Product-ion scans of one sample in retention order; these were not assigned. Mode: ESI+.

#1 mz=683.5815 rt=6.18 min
m/z  intensità
109.126  533
133.086  979
177.111  1000
221.134  576
271.262  848
391.201  511
574.772  555
592.756  511
609.253  652
628.852  511

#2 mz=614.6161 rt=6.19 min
m/z  intensità
133.092  301
267.191  290
339.868  280
416.258  263
478.742  274
532.400  365
595.450  425
596.437  323
597.439  495
612.467  1000

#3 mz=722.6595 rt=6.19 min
m/z  intensità
243.146  685
247.206  699
353.176  699
371.156  808
373.167  699
391.197  849
421.266  932
507.145  1000
672.206  699
705.477  808

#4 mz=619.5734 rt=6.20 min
m/z  intensità
133.090  90
215.083  63
266.219  72
327.223  70
345.089  66
367.200  63
486.852  106
518.971  64
571.223  64
617.421  1000

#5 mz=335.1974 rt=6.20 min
m/z  intensità
91.053  168
128.074  165
224.052  158
240.285  251
282.713  154
292.937  165
321.172  165
332.333  588
333.225  176
333.332  1000

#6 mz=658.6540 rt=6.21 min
m/z  intensità
121.072  564
165.089  444
177.110  837
178.108  564
253.154  436
291.234  521
359.222  479
441.330  444
641.472  581
656.488  1000

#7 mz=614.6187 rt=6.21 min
m/z  intensità
335.119  467
415.267  393
433.387  400
495.269  393
499.143  400
558.450  452
585.747  437
595.445  504
597.452  511
612.463  1000

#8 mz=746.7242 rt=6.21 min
m/z  intensità
133.092  692
226.950  754
349.186  723
350.235  723
430.257  723
547.311  908
681.275  815
704.207  784
729.535  1000
744.553  784

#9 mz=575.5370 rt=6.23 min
m/z  intensità
133.101  38
161.132  38
197.112  65
216.097  41
243.120  43
305.159  38
371.150  41
491.134  38
511.960  39
573.397  1000

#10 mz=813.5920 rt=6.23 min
m/z  intensità
275.075  108
275.199  157
277.087  555
322.244  133
343.221  208
540.347  114
597.324  1000
598.326  656
599.333  144
811.537  127

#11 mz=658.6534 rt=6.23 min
m/z  intensità
91.046  269
133.083  741
177.108  462
275.909  269
315.285  370
515.275  269
640.477  355
641.482  1000
642.499  279
656.500  929

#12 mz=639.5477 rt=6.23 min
m/z  intensità
119.084  569
177.109  741
265.159  689
353.212  1000
415.262  612
521.206  603
535.206  508
549.215  569
569.227  595
577.195  595

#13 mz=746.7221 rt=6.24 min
m/z  intensità
133.086  446
221.137  388
270.251  380
291.886  388
349.250  405
350.228  430
359.301  405
550.257  446
683.452  446
744.534  1000

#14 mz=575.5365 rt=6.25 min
m/z  intensità
148.077  37
335.138  50
340.727  42
396.322  41
429.304  44
447.255  41
485.238  41
526.578  45
573.395  1000
573.507  45

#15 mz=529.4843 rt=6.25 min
m/z  intensità
159.068  423
195.125  444
199.088  394
215.052  416
221.158  409
509.399  733
510.410  1000
526.438  909
527.412  521
527.445  465

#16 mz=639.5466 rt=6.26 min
m/z  intensità
221.139  442
297.248  458
309.188  1000
315.296  582
353.230  721
391.192  450
459.282  729
460.282  829
553.298  768
636.400  512

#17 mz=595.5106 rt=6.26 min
m/z  intensità
147.124  294
177.110  368
186.090  274
221.140  309
243.119  438
415.249  1000
470.239  348
509.267  323
515.261  622
529.365  343

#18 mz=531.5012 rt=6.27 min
m/z  intensità
529.368  1000

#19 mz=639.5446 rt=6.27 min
m/z  intensità
132.982  488
133.083  689
172.118  504
177.112  1000
374.153  513
459.284  698
522.186  462
553.295  698
636.468  479
637.416  479

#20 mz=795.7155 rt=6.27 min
m/z  intensità
175.128  393
321.140  374
385.949  298
509.267  355
547.316  310
605.061  304
703.780  323
755.361  298
792.596  342
793.521  1000

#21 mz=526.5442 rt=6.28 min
m/z  intensità
133.083  229
177.110  432
315.287  200
327.199  361
328.199  218
507.387  326
508.389  361
509.405  1000
510.403  337
524.410  260

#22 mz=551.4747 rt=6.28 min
m/z  intensità
107.969  674
133.090  652
143.081  708
177.109  1000
199.092  618
269.256  652
271.151  877
315.295  944
371.217  854
372.217  955

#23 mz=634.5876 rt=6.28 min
m/z  intensità
139.071  652
221.134  543
265.162  543
288.916  576
292.226  554
306.171  576
336.039  565
345.167  565
617.423  1000
618.429  717

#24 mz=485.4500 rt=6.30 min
m/z  intensità
155.070  612
177.117  887
283.173  638
353.176  662
371.173  625
391.338  975
465.382  950
466.392  638
467.381  612
482.260  1000

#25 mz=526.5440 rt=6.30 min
m/z  intensità
133.084  499
147.088  216
178.127  196
265.168  225
327.198  585
343.709  193
507.387  537
509.403  1000
510.406  437
524.412  302

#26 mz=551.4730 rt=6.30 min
m/z  intensità
133.083  647
177.108  779
186.087  390
221.135  463
309.199  405
315.288  390
371.225  1000
404.336  390
464.239  390
479.259  397

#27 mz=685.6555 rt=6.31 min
m/z  intensità
133.088  151
177.108  104
265.159  106
315.290  122
409.333  106
485.300  143
503.295  131
515.280  135
619.433  217
683.431  1000

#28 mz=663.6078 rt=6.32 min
m/z  intensità
185.091  44
189.105  36
231.009  40
302.942  36
323.258  36
414.377  57
544.207  36
660.369  36
660.501  62
661.448  1000

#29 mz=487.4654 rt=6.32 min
m/z  intensità
485.343  1000

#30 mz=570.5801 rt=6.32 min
m/z  intensità
133.085  231
177.114  115
221.137  123
315.288  112
371.227  298
551.416  174
552.411  164
553.429  1000
554.436  196
568.439  313

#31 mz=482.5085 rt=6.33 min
m/z  intensità
113.130  108
133.086  175
221.134  175
283.172  405
392.162  112
463.366  466
464.363  144
465.376  1000
466.380  295
480.405  123

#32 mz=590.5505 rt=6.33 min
m/z  intensità
163.111  418
226.957  524
247.201  455
310.175  318
311.219  397
311.261  333
321.112  307
335.261  386
573.401  1000
588.424  333

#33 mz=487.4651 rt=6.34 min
m/z  intensità
155.063  38
485.344  1000

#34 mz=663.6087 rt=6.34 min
m/z  intensità
133.085  90
220.029  72
226.951  80
301.139  62
302.146  80
545.884  68
644.527  78
660.490  115
661.451  1000
662.039  79

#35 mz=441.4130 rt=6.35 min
m/z  intensità
188.108  625
199.089  583
214.915  948
240.148  552
253.085  646
259.119  490
409.261  1000
409.764  563
419.158  781
441.408  552

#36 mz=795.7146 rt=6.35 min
m/z  intensità
133.082  682
218.935  803
307.081  667
315.192  667
396.330  652
561.281  652
685.208  864
723.934  758
791.593  1000
793.516  1000

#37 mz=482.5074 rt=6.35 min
m/z  intensità
133.086  516
158.962  179
241.147  188
280.050  182
283.174  714
284.177  205
359.205  308
463.367  315
465.378  1000
466.375  218

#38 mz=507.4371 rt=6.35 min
m/z  intensità
117.090  295
133.086  741
171.059  252
177.110  515
239.143  431
266.184  207
271.260  217
327.200  1000
328.205  340
381.180  275

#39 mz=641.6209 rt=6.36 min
m/z  intensità
177.113  213
178.120  122
221.136  173
310.220  135
353.229  124
397.254  180
459.283  224
575.411  171
577.414  126
639.408  1000

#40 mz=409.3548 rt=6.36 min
m/z  intensità
213.217  640
239.146  860
267.191  779
285.151  570
334.189  558
344.215  547
347.148  570
366.153  698
407.297  733
407.333  1000

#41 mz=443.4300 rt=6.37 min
m/z  intensità
441.318  1000

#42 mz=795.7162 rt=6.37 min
m/z  intensità
178.117  948
247.103  896
286.305  810
315.143  1000
419.191  948
475.115  810
660.840  879
777.312  931
791.592  810
793.526  965

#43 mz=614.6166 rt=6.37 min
m/z  intensità
133.085  362
177.108  240
221.138  231
265.159  240
309.191  217
595.438  214
597.455  1000
598.460  427
612.355  181
612.472  641

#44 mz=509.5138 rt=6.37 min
m/z  intensità
111.114  149
133.085  219
177.114  132
221.137  114
239.156  126
272.264  101
283.187  98
327.198  448
328.202  95
507.328  1000

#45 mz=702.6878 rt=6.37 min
m/z  intensità
133.082  789
177.118  449
178.114  468
189.094  495
226.946  981
271.267  449
685.503  1000
686.519  459
687.511  770
699.459  514

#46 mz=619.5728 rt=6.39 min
m/z  intensità
113.054  39
616.492  121
617.423  1000

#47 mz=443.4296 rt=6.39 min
m/z  intensità
259.116  35
441.249  32
441.318  1000
441.766  47

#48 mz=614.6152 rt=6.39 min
m/z  intensità
113.135  197
133.084  289
177.112  303
251.082  215
282.981  197
359.314  194
592.448  197
597.460  1000
598.460  225
612.464  504

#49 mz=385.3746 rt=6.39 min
m/z  intensità
177.113  1000
180.157  636
200.107  534
221.138  557
233.071  603
266.016  534
303.289  625
361.262  523
365.788  636
383.201  557

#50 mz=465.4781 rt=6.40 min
m/z  intensità
133.086  139
177.113  106
195.120  81
199.099  69
271.263  97
283.173  201
427.209  74
437.349  67
451.366  74
463.301  1000

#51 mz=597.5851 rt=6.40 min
m/z  intensità
113.132  115
133.082  228
177.111  195
315.287  191
353.212  129
403.350  112
415.249  200
529.367  99
531.379  118
595.382  1000

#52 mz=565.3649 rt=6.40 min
m/z  intensità
371.234  604
507.210  589
521.216  604
522.233  507
550.213  594
551.224  531
551.414  917
553.430  618
562.401  1000
563.398  459

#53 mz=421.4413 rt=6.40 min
m/z  intensità
111.118  113
133.083  139
171.068  109
221.140  111
239.149  400
387.255  221
387.752  244
419.178  188
419.274  1000
419.339  130

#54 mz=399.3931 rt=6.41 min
m/z  intensità
397.293  1000

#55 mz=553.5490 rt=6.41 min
m/z  intensità
133.084  207
177.112  234
199.093  87
221.136  74
265.166  52
371.226  190
372.231  80
465.380  43
506.802  45
551.353  1000

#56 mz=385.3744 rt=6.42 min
m/z  intensità
109.058  793
165.020  1000
189.034  879
210.938  965
252.159  793
303.287  965
339.895  828
353.237  793
363.729  828
383.324  845

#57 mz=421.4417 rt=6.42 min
m/z  intensità
133.083  101
149.026  92
171.069  93
177.114  155
239.145  624
240.150  127
309.026  271
387.242  195
419.277  1000
419.338  106

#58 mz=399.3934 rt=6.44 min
m/z  intensità
73.951  34
166.062  35
271.154  44
365.238  53
397.292  1000

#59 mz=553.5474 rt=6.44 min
m/z  intensità
133.085  247
177.111  390
178.117  160
221.138  236
265.162  251
315.291  279
371.229  595
372.229  212
487.361  134
551.354  1000

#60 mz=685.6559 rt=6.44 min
m/z  intensità
133.083  1000
177.110  883
226.952  390
271.261  512
309.193  410
315.290  439
359.312  454
459.280  361
619.440  566
683.437  957

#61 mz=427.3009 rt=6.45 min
m/z  intensità
138.991  187
142.937  1000
147.115  191
189.045  164
226.948  168
270.922  218
284.805  179
347.256  179
386.181  164
425.275  179

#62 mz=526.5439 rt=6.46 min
m/z  intensità
133.084  197
177.113  150
221.139  129
271.261  98
327.199  383
507.385  236
508.390  143
509.404  1000
510.406  706
524.416  173

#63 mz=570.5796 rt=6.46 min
m/z  intensità
133.086  281
177.113  225
309.192  119
315.292  122
371.228  395
553.429  1000
554.435  290
555.430  149
568.436  197
568.474  133

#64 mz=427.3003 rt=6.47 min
m/z  intensità
142.936  1000
242.942  227
303.109  208
309.282  220
323.137  197
329.171  220
350.087  205
381.196  201
407.359  250
422.759  193

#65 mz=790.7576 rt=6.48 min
m/z  intensità
175.100  561
249.870  539
311.192  506
319.232  618
325.270  1000
420.136  506
428.226  506
503.242  584
630.281  551
759.371  506

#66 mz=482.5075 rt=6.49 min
m/z  intensità
133.085  99
177.109  149
283.175  431
284.177  60
359.207  70
463.362  205
464.363  76
465.378  1000
466.378  407
480.392  60

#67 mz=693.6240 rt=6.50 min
m/z  intensità
366.908  793
368.140  948
405.879  776
421.193  776
428.213  982
435.101  828
489.183  793
531.073  828
673.364  810
691.426  1000

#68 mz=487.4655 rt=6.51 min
m/z  intensità
485.344  1000

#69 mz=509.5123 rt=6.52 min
m/z  intensità
133.087  483
177.111  687
181.200  179
227.238  158
309.198  172
315.289  309
327.200  736
328.202  204
349.238  135
507.327  1000

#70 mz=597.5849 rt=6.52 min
m/z  intensità
133.086  360
177.112  263
265.165  154
271.264  358
371.227  142
415.253  381
416.258  283
531.386  206
532.393  132
595.379  1000

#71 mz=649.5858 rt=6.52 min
m/z  intensità
453.762  537
488.304  671
500.804  659
554.397  610
564.218  586
565.802  622
606.311  549
646.406  866
647.443  659
647.492  1000

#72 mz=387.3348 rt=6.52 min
m/z  intensità
112.121  491
118.092  426
127.081  463
144.078  444
316.965  500
324.878  417
379.109  500
384.244  463
384.741  481
385.293  1000

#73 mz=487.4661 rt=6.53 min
m/z  intensità
485.344  1000

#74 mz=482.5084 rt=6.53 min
m/z  intensità
133.084  141
177.111  134
283.175  367
284.176  120
463.360  91
464.365  51
465.379  1000
466.380  342
467.384  153
480.379  65

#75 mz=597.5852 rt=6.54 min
m/z  intensità
133.085  655
177.112  759
221.138  498
265.164  321
315.291  307
415.251  578
416.261  363
510.409  269
531.389  307
595.380  1000

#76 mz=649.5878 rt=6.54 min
m/z  intensità
257.131  592
280.113  620
289.935  592
342.210  831
370.997  592
420.854  634
516.184  634
581.101  718
607.159  605
647.404  1000

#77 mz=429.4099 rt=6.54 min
m/z  intensità
142.939  707
144.936  194
158.964  284
161.891  170
166.096  198
291.227  202
329.203  194
391.883  198
420.785  174
427.208  1000

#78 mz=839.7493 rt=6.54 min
m/z  intensità
129.984  390
226.957  1000
274.177  354
427.200  347
430.918  560
441.842  340
579.261  333
707.483  447
709.493  340
767.910  354

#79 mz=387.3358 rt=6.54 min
m/z  intensità
166.082  234
173.052  273
222.141  263
296.186  234
325.326  335
363.235  287
377.723  249
384.234  239
384.748  354
385.292  1000

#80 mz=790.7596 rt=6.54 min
m/z  intensità
134.085  750
406.753  813
489.170  781
509.398  922
664.846  750
707.507  766
724.446  797
761.510  828
773.553  1000
785.778  828

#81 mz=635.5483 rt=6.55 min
m/z  intensità
225.168  595
285.262  633
323.709  898
362.924  987
364.176  658
444.195  569
459.274  772
511.542  924
595.167  582
633.409  1000

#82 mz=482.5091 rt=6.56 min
m/z  intensità
133.084  103
177.111  54
195.114  53
221.138  77
283.174  337
315.290  56
463.362  126
465.377  1000
466.382  434
467.391  69

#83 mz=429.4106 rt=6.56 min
m/z  intensità
113.132  593
166.090  604
295.043  615
318.234  637
319.200  560
329.180  659
329.693  615
420.785  659
423.430  615
427.205  1000

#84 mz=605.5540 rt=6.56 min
m/z  intensità
123.115  926
198.116  706
248.033  809
261.073  735
279.122  706
309.121  794
371.756  706
509.299  824
590.308  750
602.481  1000

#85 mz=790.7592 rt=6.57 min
m/z  intensità
111.116  663
113.138  609
177.115  619
219.118  1000
255.134  587
284.221  500
457.239  576
707.481  771
758.351  554
773.551  771

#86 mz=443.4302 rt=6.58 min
m/z  intensità
441.319  1000

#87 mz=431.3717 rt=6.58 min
m/z  intensità
133.083  114
311.104  71
318.206  60
320.688  52
329.186  59
349.727  70
383.991  53
428.774  62
429.318  1000
429.398  57

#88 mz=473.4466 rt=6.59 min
m/z  intensità
166.026  901
171.082  852
217.158  1000
288.697  803
291.225  738
303.244  754
351.217  836
427.053  852
432.205  738
457.389  951

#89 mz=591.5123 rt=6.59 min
m/z  intensità
219.083  185
282.015  245
340.714  169
414.292  169
469.346  209
530.885  169
547.390  182
588.435  288
589.301  1000
589.387  288

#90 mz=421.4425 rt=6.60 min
m/z  intensità
133.084  606
177.110  257
221.136  126
239.149  1000
240.153  160
270.772  86
387.250  145
387.763  120
407.341  128
419.273  386

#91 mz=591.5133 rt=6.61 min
m/z  intensità
283.199  464
362.232  449
385.173  708
451.354  409
469.362  480
495.160  441
509.415  417
562.282  417
589.300  866
589.396  1000

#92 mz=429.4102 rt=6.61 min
m/z  intensità
166.090  750
177.096  813
201.158  672
209.126  688
226.948  1000
308.156  922
315.168  797
329.196  672
359.906  906
387.688  766

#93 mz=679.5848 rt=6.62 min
m/z  intensità
183.214  376
285.060  392
285.134  368
472.910  416
544.830  488
635.410  464
676.818  440
677.300  440
677.356  1000
677.458  448

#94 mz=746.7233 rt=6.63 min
m/z  intensità
131.093  299
133.086  1000
177.109  656
221.134  510
362.125  299
386.228  401
618.786  318
663.466  408
729.539  605
730.539  962

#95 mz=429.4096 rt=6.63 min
m/z  intensità
177.112  967
255.064  837
276.158  771
295.238  787
329.033  754
371.212  820
380.940  918
386.178  1000
391.990  787
426.318  771

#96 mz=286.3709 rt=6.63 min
m/z  intensità
106.086  480
119.093  390
183.026  400
217.103  500
220.939  1000
231.095  500
247.075  400
268.325  460
271.089  420
284.329  640

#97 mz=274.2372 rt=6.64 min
m/z  intensità
131.023  317
139.052  374
145.015  341
161.066  463
182.072  317
183.078  1000
191.042  382
226.906  341
233.069  333
252.162  366

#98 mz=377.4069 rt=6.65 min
m/z  intensità
127.150  76
133.085  379
134.088  86
166.085  78
173.149  81
177.110  131
193.072  92
195.122  1000
196.131  84
227.236  90

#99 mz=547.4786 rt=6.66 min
m/z  intensità
131.160  480
169.115  490
271.148  531
283.190  490
341.224  500
404.209  500
459.298  571
465.412  480
471.380  480
544.390  1000

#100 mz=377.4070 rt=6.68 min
m/z  intensità
111.118  83
111.135  55
133.086  336
134.092  98
166.098  61
177.112  82
195.122  1000
196.125  85
315.292  70
351.194  57

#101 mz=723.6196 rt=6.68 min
m/z  intensità
226.957  775
233.071  700
362.231  775
385.174  937
422.771  638
433.844  588
564.293  625
622.945  638
649.458  613
721.485  1000

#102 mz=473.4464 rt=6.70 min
m/z  intensità
135.006  727
175.985  864
217.962  818
237.027  788
283.058  697
323.233  894
454.173  727
457.342  697
459.323  833
471.345  1000

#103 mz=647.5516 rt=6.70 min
m/z  intensità
135.117  421
270.316  619
385.170  619
403.197  564
467.349  1000
485.370  572
489.038  421
518.977  405
576.411  723
577.420  460

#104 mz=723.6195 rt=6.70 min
m/z  intensità
161.115  256
221.143  286
247.125  292
362.727  321
487.367  286
635.438  262
679.429  577
721.303  274
721.413  375
721.501  1000

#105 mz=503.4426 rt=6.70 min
m/z  intensità
296.700  395
318.202  415
380.190  381
415.185  789
433.195  544
451.207  469
456.206  565
498.286  429
501.341  1000
501.380  510

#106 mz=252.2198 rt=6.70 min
m/z  intensità
118.038  378
124.988  378
139.050  404
145.019  656
148.060  391
161.065  1000
189.040  762
207.055  451
230.156  603
233.072  775

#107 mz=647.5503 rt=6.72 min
m/z  intensità
270.314  1000
310.192  282
362.921  287
371.162  293
449.360  276
466.390  316
467.350  385
577.422  333
634.034  293
644.584  282

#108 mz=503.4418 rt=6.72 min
m/z  intensità
177.112  418
187.026  434
189.048  434
233.065  475
274.186  492
333.204  402
397.165  443
415.181  771
434.196  582
501.366  1000

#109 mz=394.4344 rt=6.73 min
m/z  intensità
127.150  35
133.084  120
138.029  38
177.110  119
195.122  346
196.128  70
377.324  1000
378.330  206
379.331  59
392.293  41

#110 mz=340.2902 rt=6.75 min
m/z  intensità
205.095  750
227.092  778
233.080  764
244.048  722
249.081  680
251.082  1000
278.099  611
299.283  695
303.110  722
318.706  806

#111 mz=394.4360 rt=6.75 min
m/z  intensità
127.152  52
133.081  100
177.110  89
183.066  53
186.099  63
195.122  545
196.139  64
377.324  1000
378.332  285
379.325  91

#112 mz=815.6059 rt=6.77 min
m/z  intensità
133.088  608
177.115  516
276.076  567
282.042  505
346.242  516
385.204  495
599.330  1000
600.346  701
751.519  546
811.504  753

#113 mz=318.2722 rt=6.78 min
m/z  intensità
163.964  352
213.232  383
226.107  437
227.101  406
233.070  414
237.064  383
251.089  578
277.097  1000
296.190  360
316.224  375

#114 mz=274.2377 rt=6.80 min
m/z  intensità
139.050  531
157.092  374
161.067  391
183.080  1000
185.083  470
189.048  774
190.051  443
207.049  409
214.921  496
233.070  843

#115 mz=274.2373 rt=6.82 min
m/z  intensità
117.886  378
123.080  343
161.063  1000
182.069  469
187.143  315
190.051  336
207.043  322
233.070  378
245.935  357
272.300  350

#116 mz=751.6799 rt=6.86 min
m/z  intensità
465.366  602
527.776  531
673.788  500
685.500  704
731.546  531
747.576  816
748.558  673
748.582  1000
749.580  673
749.959  500

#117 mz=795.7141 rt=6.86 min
m/z  intensità
147.038  691
176.080  691
221.090  721
354.225  750
414.802  691
489.170  1000
509.405  765
574.320  1000
688.369  750
791.583  736

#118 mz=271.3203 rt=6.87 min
m/z  intensità
135.120  307
139.053  375
161.059  284
163.027  296
183.078  324
189.045  1000
196.914  307
207.050  608
239.152  284
271.319  659

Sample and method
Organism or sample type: Cyanobacteria
Mass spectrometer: maXis
Preparation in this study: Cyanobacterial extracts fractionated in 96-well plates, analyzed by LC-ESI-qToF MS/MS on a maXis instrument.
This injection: method: LC-ESI-qToF MS/MS, maXis
Data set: Cyanobacteria
Accession: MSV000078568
